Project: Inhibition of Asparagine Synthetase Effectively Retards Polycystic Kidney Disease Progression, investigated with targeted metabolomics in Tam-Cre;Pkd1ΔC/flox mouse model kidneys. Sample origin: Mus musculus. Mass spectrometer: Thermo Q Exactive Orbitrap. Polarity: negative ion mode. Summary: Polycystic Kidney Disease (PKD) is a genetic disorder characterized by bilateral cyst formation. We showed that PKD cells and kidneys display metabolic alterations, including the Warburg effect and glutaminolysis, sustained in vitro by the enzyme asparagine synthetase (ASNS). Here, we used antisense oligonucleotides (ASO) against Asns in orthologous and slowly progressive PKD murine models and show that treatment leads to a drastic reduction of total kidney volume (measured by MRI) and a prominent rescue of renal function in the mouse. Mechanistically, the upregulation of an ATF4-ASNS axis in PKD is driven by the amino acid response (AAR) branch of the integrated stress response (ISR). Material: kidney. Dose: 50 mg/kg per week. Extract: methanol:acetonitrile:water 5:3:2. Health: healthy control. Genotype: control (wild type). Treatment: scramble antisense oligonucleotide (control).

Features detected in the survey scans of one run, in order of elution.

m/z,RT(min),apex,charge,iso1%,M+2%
366.223,3.76,3.0e5,1,21,-
701.594,3.76,2.3e5,-,-,-
90.731,3.76,2.1e5,-,-,-
367.215,3.76,1.5e5,-,-,-
134.047,3.76,1.5e5,-,-,-
383.317,3.76,1.5e5,1,36,-
878.592,3.76,1.4e5,1,69,-
171.048,3.76,1.1e5,-,-,-
90.843,3.76,1.0e5,-,-,-
853.579,3.76,9.2e4,-,-,-
231.124,3.76,8.5e4,-,-,-
392.317,3.76,7.8e4,-,-,-
96.513,3.76,7.7e4,-,-,-
93.846,3.76,7.2e4,-,-,-
165.041,3.76,6.9e4,-,-,-
778.560,3.76,6.7e4,-,-,-
389.273,3.76,6.2e4,-,-,-
866.592,3.76,4.3e5,1,49,-
888.576,3.76,3.2e5,1,50,18
892.607,3.76,3.1e5,1,56,22
761.581,3.76,2.4e5,1,46,-
790.560,3.76,1.5e5,1,38,-
422.328,3.76,1.5e5,-,-,-
862.560,3.76,1.3e5,-,-,-
687.579,3.76,1.3e5,-,-,-
352.202,3.76,1.2e5,-,-,-
747.566,3.76,9.0e4,-,-,-
848.545,3.76,7.3e4,-,-,-
580.361,3.76,7.3e4,-,-,-
241.217,3.76,6.9e4,-,-,-
450.359,3.77,3.9e5,1,36,-
436.343,3.77,2.7e5,1,38,-
654.342,3.77,2.0e5,-,-,-
187.098,3.77,1.8e5,-,-,-
411.170,3.77,1.5e5,-,-,-
582.378,3.77,1.1e5,-,-,-
500.278,3.77,8.1e4,-,-,-
155.866,3.77,1.2e5,-,-,-
576.331,3.77,7.4e4,-,-,-
524.278,3.77,6.7e4,-,-,-
153.869,3.78,1.7e5,-,-,-
347.003,3.78,1.2e5,-,-,-
127.001,3.78,7.2e5,-,-,-
160.936,3.78,4.5e5,-,-,-
588.331,3.78,4.7e5,1,39,-
234.976,3.78,2.8e5,-,-,-
123.902,3.78,2.0e5,-,-,-
156.991,3.78,1.5e5,-,-,-
236.971,3.78,1.1e5,-,-,-
217.003,3.78,8.9e4,-,-,-
201.113,3.78,8.8e4,-,-,-
235.974,3.78,8.4e4,-,-,-
144.923,3.78,7.3e4,-,-,-
157.087,3.79,1.3e5,-,-,-
315.181,3.79,6.8e4,-,-,-
227.202,3.79,6.6e4,-,-,-
612.331,3.79,4.2e5,1,33,-
171.103,3.79,3.1e5,1,11,-
162.931,3.79,2.0e5,-,-,-
119.035,3.79,1.8e5,-,-,-
343.995,3.79,9.6e4,-,-,-
525.665,3.79,8.9e4,2,37,-
243.160,3.79,7.0e4,-,-,-
122.970,3.80,6.2e5,-,-,-
118.924,3.80,3.2e5,-,-,-
568.362,3.80,3.0e5,1,27,-
280.866,3.80,2.4e5,-,-,-
554.347,3.80,1.9e5,1,27,-
242.176,3.80,1.8e5,-,-,-
281.249,3.80,1.8e5,1,26,-
238.912,3.80,1.7e5,-,-,-
201.893,3.80,1.7e5,-,-,-
240.908,3.80,1.5e5,-,-,-
180.941,3.80,1.5e5,-,-,-
176.949,3.80,1.3e5,-,-,-
133.014,3.80,1.1e5,-,-,-
185.118,3.80,1.0e5,-,-,-
429.213,3.80,9.8e4,-,-,-
526.315,3.80,8.6e4,-,-,-
258.918,3.80,7.2e4,-,-,-
199.134,3.80,6.4e4,-,-,-
513.665,3.80,6.1e4,-,-,-
278.870,3.80,6.5e5,-,-,-
96.960,3.80,4.9e5,-,-,-
356.848,3.80,4.6e5,1,23,38
277.874,3.80,4.3e5,-,-,-
416.814,3.80,2.2e5,-,-,-
213.150,3.80,1.6e5,-,-,-
484.365,3.80,1.2e5,1,30,-
279.870,3.80,1.1e5,-,-,-
436.821,3.80,9.7e4,-,-,-
236.916,3.80,8.5e4,-,-,-
301.907,3.80,7.4e4,-,-,-
311.169,3.80,6.8e4,-,-,-
346.056,3.80,6.6e4,-,-,-
292.899,3.80,6.5e4,-,-,-
98.972,3.81,4.7e5,-,-,-
354.852,3.81,2.6e5,1,23,-
199.897,3.81,2.4e5,-,-,-
88.988,3.81,2.1e5,-,-,-
592.326,3.81,1.2e5,-,-,-
96.976,3.81,1.1e5,-,-,-
178.945,3.81,1.0e5,-,-,-
106.041,3.81,8.9e4,-,-,-
156.997,3.81,8.4e4,-,-,-
191.020,3.81,1.2e5,-,-,-
204.904,3.81,7.8e4,-,-,-
143.108,3.81,7.5e4,-,-,-
158.993,3.81,7.1e4,-,-,-
352.856,3.81,6.9e4,-,-,-
630.342,3.82,1.1e5,1,33,-
578.219,3.82,8.0e4,1,39,-
728.451,3.82,7.1e4,-,-,-
162.893,3.82,3.7e5,-,-,-
157.123,3.82,3.3e5,1,8,-
160.893,3.82,2.5e5,-,-,-
159.894,3.82,2.3e5,-,-,-
240.871,3.82,2.1e5,-,-,-
237.871,3.82,1.6e5,-,-,-
164.896,3.82,1.6e5,-,-,-
482.349,3.82,1.3e5,1,27,-
197.901,3.82,1.3e5,-,-,-
234.872,3.82,1.3e5,-,-,-
676.420,3.82,8.4e4,1,36,-
135.895,3.82,5.1e5,1,6,-
279.233,3.82,2.0e5,1,20,-
156.895,3.82,2.0e5,-,-,-
274.879,3.82,1.6e5,-,-,-
172.958,3.82,1.6e5,-,-,-
818.555,3.82,1.3e5,1,48,-
161.894,3.82,1.3e5,-,-,-
158.893,3.82,1.2e5,-,-,-
342.247,3.82,1.1e5,-,-,-
239.871,3.82,9.3e4,-,-,-
236.870,3.82,8.2e4,-,-,-
242.873,3.82,7.8e4,-,-,-
681.356,3.83,1.3e5,1,41,-
255.197,3.83,6.7e4,-,-,-
171.139,3.83,2.7e5,-,-,-
238.870,3.83,1.6e5,-,-,-
608.357,3.84,5.4e5,1,30,-
552.331,3.84,1.6e5,1,28,-
271.228,3.84,9.4e4,-,-,-
328.232,3.84,8.4e4,1,27,-
632.357,3.84,7.0e4,-,-,-
634.373,3.84,6.6e5,1,32,-
564.331,3.84,6.1e5,1,28,6
588.331,3.84,2.9e5,1,32,-
604.326,3.84,1.5e5,1,35,-
378.241,3.84,1.5e5,1,21,-
636.261,3.84,1.0e5,1,43,-
695.371,3.84,7.8e4,1,34,-
580.363,3.85,7.3e5,1,35,-
78.919,3.85,4.7e5,-,-,-
580.326,3.85,3.6e5,1,33,5
132.900,3.85,2.2e5,-,-,-
339.003,3.85,1.3e5,1,17,-
269.212,3.85,9.7e4,-,-,-
667.376,3.85,8.8e4,1,34,-
176.895,3.85,8.6e4,-,-,-
648.388,3.87,2.5e5,1,37,-
196.895,3.87,8.1e4,-,-,-
96.970,3.87,2.5e5,-,-,-
348.001,3.87,7.6e4,-,-,-
196.904,3.87,6.3e4,-,-,-
94.981,3.87,5.1e5,-,-,-
192.911,3.87,2.9e5,-,-,-
199.170,3.88,9.8e4,-,-,-
80.917,3.89,4.3e5,-,-,-
272.883,3.90,5.4e5,-,-,-
620.393,3.90,2.8e5,1,35,-
273.883,3.90,1.1e5,-,-,-
594.341,3.91,1.2e5,1,38,-
118.927,3.91,2.1e5,-,-,-
218.852,3.91,1.7e5,-,-,-
674.404,3.91,1.5e5,1,51,-
217.854,3.91,7.2e5,-,-,-
94.981,3.91,6.0e5,-,-,-
126.965,3.91,5.0e5,-,-,-
214.859,3.91,3.2e5,-,-,-
316.890,3.92,1.5e5,-,-,-
373.808,3.93,6.1e4,-,-,-
80.917,3.93,4.6e5,-,-,-
296.829,3.93,2.6e5,-,-,-
236.887,3.95,6.5e4,-,-,-
136.892,3.95,5.6e5,-,-,-
342.798,3.95,1.2e5,-,-,-
272.820,3.95,7.3e4,1,28,-
161.100,3.96,1.2e5,-,-,-
257.846,3.96,9.3e4,-,-,-
296.835,3.96,6.6e4,-,-,-
292.837,3.96,3.9e5,-,-,-
89.024,3.96,2.2e5,-,-,-
372.808,3.96,2.1e5,-,-,-
118.927,3.96,1.9e5,-,-,-
234.820,3.96,1.1e5,-,-,-
132.900,3.96,1.0e5,-,-,-
297.829,3.96,6.2e4,-,-,-
394.756,3.96,8.7e4,-,-,-
256.846,3.97,3.6e5,-,-,-
